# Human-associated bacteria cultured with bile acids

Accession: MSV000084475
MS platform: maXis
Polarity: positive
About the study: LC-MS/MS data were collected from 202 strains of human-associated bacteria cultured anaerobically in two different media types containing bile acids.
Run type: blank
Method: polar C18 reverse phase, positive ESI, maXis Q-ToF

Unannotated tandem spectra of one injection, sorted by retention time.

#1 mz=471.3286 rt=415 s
(471.331,100%);
(469.362,13%);
(469.229,7%);
(443.161,5%);
(425.230,8%);
(379.174,7%);
(361.135,7%);
(343.243,8%);
(322.222,8%);
(303.120,6%);
(255.092,8%);
(249.200,7%);
(201.959,7%);
(200.953,50%);
(165.049,11%);
(155.072,8%);
(132.995,10%);
(128.952,14%)

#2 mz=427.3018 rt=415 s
(427.302,100%);
(425.334,3%);
(379.164,4%);
(361.027,6%);
(315.124,5%);
(301.133,7%);
(293.133,5%);
(281.135,6%);
(226.953,20%);
(189.185,7%);
(189.015,10%);
(187.034,6%);
(184.887,11%);
(171.003,5%);
(169.120,7%);
(158.965,24%);
(156.987,6%);
(90.976,52%)

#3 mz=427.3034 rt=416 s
(427.305,100%);
(425.309,5%);
(425.257,3%);
(325.330,3%);
(301.124,4%);
(242.923,4%);
(233.087,3%);
(226.950,6%);
(223.131,6%);
(221.920,3%);
(215.136,4%);
(189.014,12%);
(184.887,5%);
(177.021,6%);
(158.968,23%);
(109.097,4%);
(90.977,56%);
(88.873,4%)

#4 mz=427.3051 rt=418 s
(427.304,100%);
(425.286,62%);
(396.863,6%);
(358.150,7%);
(357.251,11%);
(351.181,6%);
(315.116,22%);
(302.142,9%);
(283.131,10%);
(226.950,34%);
(189.020,10%);
(184.896,11%);
(183.175,8%);
(167.102,18%);
(158.964,47%);
(99.082,10%);
(90.976,81%);
(82.065,8%)

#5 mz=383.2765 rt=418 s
(383.275,100%);
(343.175,5%);
(341.210,5%);
(337.259,4%);
(326.213,3%);
(271.207,5%);
(253.105,5%);
(246.067,4%);
(233.010,7%);
(185.886,4%);
(184.892,7%);
(184.076,16%);
(183.003,3%);
(162.064,4%);
(97.062,5%);
(90.977,4%);
(83.061,5%);
(80.951,5%)

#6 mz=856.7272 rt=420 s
(854.681,12%);
(853.678,20%);
(795.603,20%);
(794.606,43%);
(688.618,12%);
(677.663,13%);
(676.659,22%);
(671.610,26%);
(670.614,29%);
(660.662,13%);
(659.650,25%);
(658.648,33%);
(310.313,12%);
(293.308,17%);
(292.302,100%);
(281.305,12%);
(280.301,20%);
(184.073,14%)

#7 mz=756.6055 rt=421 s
(753.616,4%);
(696.510,6%);
(690.637,6%);
(689.625,31%);
(688.624,74%);
(618.370,3%);
(572.496,5%);
(570.519,6%);
(412.955,4%);
(352.922,4%);
(226.953,13%);
(216.924,8%);
(200.956,4%);
(185.075,5%);
(184.074,100%);
(158.965,6%);
(125.001,6%);
(80.948,4%)
